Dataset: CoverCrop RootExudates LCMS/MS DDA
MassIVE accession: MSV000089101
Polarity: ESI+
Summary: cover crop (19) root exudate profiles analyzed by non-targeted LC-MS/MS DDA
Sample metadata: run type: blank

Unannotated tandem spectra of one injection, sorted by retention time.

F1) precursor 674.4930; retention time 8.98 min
| m/z (Th) | Int. |
| ----- | ----- |
| 59.0473 | 6 |
| 99.0817 | 7 |
| 115.0734 | 13 |
| 117.0928 | 100 |
| 118.0929 | 5 |
| 118.1015 | 7 |
| 175.1332 | 60 |
| 175.1420 | 25 |
| 176.1356 | 12 |
| 184.0375 | 4 |
| 233.1748 | 32 |
| 233.1876 | 5 |
| 251.1776 | 6 |
| 291.2128 | 6 |
| 291.2327 | 4 |
| 293.2379 | 6 |
| 349.2592 | 10 |
| 367.2605 | 4 |
| 509.7190 | 4 |
| 538.2894 | 4 |
| 593.3232 | 5 |
| 657.4865 | 11 |

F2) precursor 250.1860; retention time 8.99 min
| m/z (Th) | Int. |
| ----- | ----- |
| 79.0569 | 12 |
| 81.0374 | 10 |
| 81.0725 | 6 |
| 121.1023 | 9 |
| 122.1007 | 6 |
| 148.1319 | 7 |
| 149.1285 | 6 |
| 149.1395 | 6 |
| 151.0083 | 6 |
| 153.1185 | 6 |
| 164.0735 | 6 |
| 177.1610 | 7 |
| 177.1701 | 6 |
| 207.1062 | 8 |
| 208.1024 | 6 |
| 208.1164 | 37 |
| 221.1196 | 100 |
| 221.1273 | 37 |
| 222.1204 | 17 |
| 222.2307 | 6 |
| 235.1360 | 41 |
| 236.1433 | 7 |

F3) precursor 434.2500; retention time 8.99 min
| m/z (Th) | Int. |
| ----- | ----- |
| 147.1244 | 5 |
| 149.1013 | 3 |
| 149.1428 | 3 |
| 187.1507 | 6 |
| 205.1548 | 14 |
| 205.1660 | 23 |
| 215.1466 | 7 |
| 233.1548 | 90 |
| 234.1586 | 18 |
| 234.1780 | 6 |
| 235.1938 | 4 |
| 237.1778 | 5 |
| 243.1417 | 9 |
| 261.1519 | 9 |
| 265.1777 | 47 |
| 266.1866 | 6 |
| 266.1999 | 7 |
| 293.1770 | 100 |
| 294.1805 | 15 |
| 297.2078 | 7 |
| 325.1962 | 4 |
| 357.2368 | 5 |

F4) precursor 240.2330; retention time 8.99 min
| m/z (Th) | Int. |
| ----- | ----- |
| 55.0560 | 13 |
| 56.0540 | 19 |
| 66.0502 | 13 |
| 91.0539 | 33 |
| 95.0895 | 13 |
| 105.0741 | 34 |
| 115.0582 | 12 |
| 116.1067 | 15 |
| 119.0902 | 13 |
| 128.0586 | 17 |
| 128.0646 | 17 |
| 129.0744 | 14 |
| 131.0843 | 13 |
| 141.0720 | 16 |
| 143.0862 | 100 |
| 147.1243 | 19 |
| 155.0900 | 16 |
| 165.0695 | 15 |
| 171.0804 | 44 |
| 172.0906 | 23 |
| 195.1150 | 13 |
| 200.1973 | 17 |

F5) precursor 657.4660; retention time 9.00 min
| m/z (Th) | Int. |
| ----- | ----- |
| 59.0492 | 8 |
| 115.0755 | 13 |
| 115.0834 | 8 |
| 117.0921 | 100 |
| 159.1408 | 3 |
| 175.1337 | 43 |
| 233.1707 | 5 |
| 251.1925 | 5 |
| 265.9736 | 3 |
| 291.2184 | 4 |
| 315.1883 | 4 |
| 332.8768 | 4 |
| 357.1694 | 4 |
| 388.2178 | 4 |
| 434.2776 | 3 |
| 453.1786 | 4 |
| 457.1750 | 4 |
| 459.2434 | 5 |
| 555.2549 | 4 |
| 615.3746 | 3 |
| 617.4063 | 7 |

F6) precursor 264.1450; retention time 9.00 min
| m/z (Th) | Int. |
| ----- | ----- |
| 93.0727 | 9 |
| 105.0746 | 14 |
| 112.1148 | 9 |
| 121.0998 | 10 |
| 135.1159 | 10 |
| 145.0994 | 10 |
| 149.1345 | 7 |
| 159.1135 | 11 |
| 208.1149 | 41 |
| 220.1171 | 16 |
| 220.1269 | 8 |
| 221.1195 | 56 |
| 221.1301 | 29 |
| 222.1175 | 12 |
| 222.1323 | 45 |
| 235.1372 | 100 |
| 236.1446 | 11 |
| 248.1379 | 14 |
| 249.1507 | 42 |
| 249.1638 | 7 |
| 250.1546 | 10 |
| 264.1426 | 16 |

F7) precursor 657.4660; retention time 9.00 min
| m/z (Th) | Int. |
| ----- | ----- |
| 59.0505 | 23 |
| 101.1009 | 5 |
| 117.0912 | 100 |
| 118.1004 | 5 |
| 129.0573 | 6 |
| 175.1319 | 30 |
| 175.1398 | 31 |
| 210.1235 | 4 |
| 217.1394 | 7 |
| 231.1665 | 4 |
| 233.1648 | 5 |
| 233.1764 | 21 |
| 234.1836 | 4 |
| 253.2323 | 7 |
| 271.1580 | 5 |
| 291.2242 | 6 |
| 299.2075 | 5 |
| 345.0927 | 4 |
| 367.2710 | 6 |
| 427.2681 | 4 |
| 435.1776 | 4 |
| 590.2833 | 4 |

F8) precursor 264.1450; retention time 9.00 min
| m/z (Th) | Int. |
| ----- | ----- |
| 91.0562 | 13 |
| 115.0593 | 9 |
| 135.1276 | 13 |
| 163.0795 | 13 |
| 208.1101 | 39 |
| 208.1215 | 38 |
| 209.1208 | 9 |
| 218.1978 | 9 |
| 220.1225 | 9 |
| 221.1239 | 100 |
| 222.1183 | 22 |
| 222.1284 | 35 |
| 222.1397 | 15 |
| 223.1370 | 9 |
| 234.1179 | 13 |
| 234.1347 | 18 |
| 235.1351 | 82 |
| 236.1429 | 10 |
| 248.1507 | 11 |
| 249.1473 | 13 |
| 249.1591 | 19 |
| 250.1512 | 9 |

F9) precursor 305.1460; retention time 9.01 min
| m/z (Th) | Int. |
| ----- | ----- |
| 91.0583 | 8 |
| 105.0703 | 11 |
| 115.0550 | 3 |
| 128.0619 | 9 |
| 129.0686 | 5 |
| 133.1103 | 6 |
| 143.0853 | 100 |
| 143.0925 | 33 |
| 144.0876 | 5 |
| 157.1020 | 89 |
| 157.1101 | 21 |
| 158.1017 | 5 |
| 171.1202 | 4 |
| 185.1340 | 28 |
| 186.1345 | 5 |
| 199.1127 | 5 |
| 204.0957 | 3 |
| 213.1264 | 26 |
| 213.1419 | 4 |
| 214.1367 | 7 |
| 241.1235 | 11 |
| 242.1252 | 4 |

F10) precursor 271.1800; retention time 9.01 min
| m/z (Th) | Int. |
| ----- | ----- |
| 69.0688 | 29 |
| 69.0737 | 25 |
| 77.0063 | 29 |
| 81.0712 | 100 |
| 95.0816 | 46 |
| 95.0909 | 48 |
| 111.1231 | 43 |
| 115.0602 | 32 |
| 119.0918 | 34 |
| 123.1154 | 67 |
| 137.1319 | 32 |
| 186.1351 | 38 |
| 189.1333 | 36 |
| 200.1146 | 65 |
| 211.1445 | 53 |
| 213.1584 | 36 |
| 214.1643 | 40 |
| 215.1445 | 44 |
| 228.1794 | 31 |
| 230.1457 | 37 |
| 242.0951 | 25 |
| 257.1272 | 44 |

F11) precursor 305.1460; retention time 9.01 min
| m/z (Th) | Int. |
| ----- | ----- |
| 105.0680 | 3 |
| 105.0824 | 6 |
| 128.0606 | 7 |
| 129.0732 | 11 |
| 143.0867 | 100 |
| 144.0896 | 4 |
| 144.0992 | 4 |
| 157.0735 | 5 |
| 157.0986 | 44 |
| 157.1074 | 30 |
| 157.1126 | 11 |
| 167.0838 | 4 |
| 171.0824 | 3 |
| 171.0916 | 5 |
| 171.1213 | 14 |
| 185.0990 | 5 |
| 185.1314 | 14 |
| 185.1412 | 3 |
| 213.1287 | 38 |
| 241.1236 | 8 |
| 261.2649 | 3 |
| 264.2306 | 6 |

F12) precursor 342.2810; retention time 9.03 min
| m/z (Th) | Int. |
| ----- | ----- |
| 105.0039 | 40 |
| 107.0869 | 24 |
| 121.0992 | 43 |
| 121.1076 | 39 |
| 130.0701 | 24 |
| 134.0628 | 27 |
| 145.0992 | 51 |
| 163.1602 | 90 |
| 174.1362 | 29 |
| 191.1434 | 33 |
| 214.1304 | 38 |
| 219.1457 | 88 |
| 257.1320 | 26 |
| 276.1147 | 60 |
| 283.1296 | 44 |
| 284.2071 | 31 |
| 301.1739 | 100 |
| 301.2386 | 28 |
| 323.1117 | 28 |
| 342.2833 | 55 |
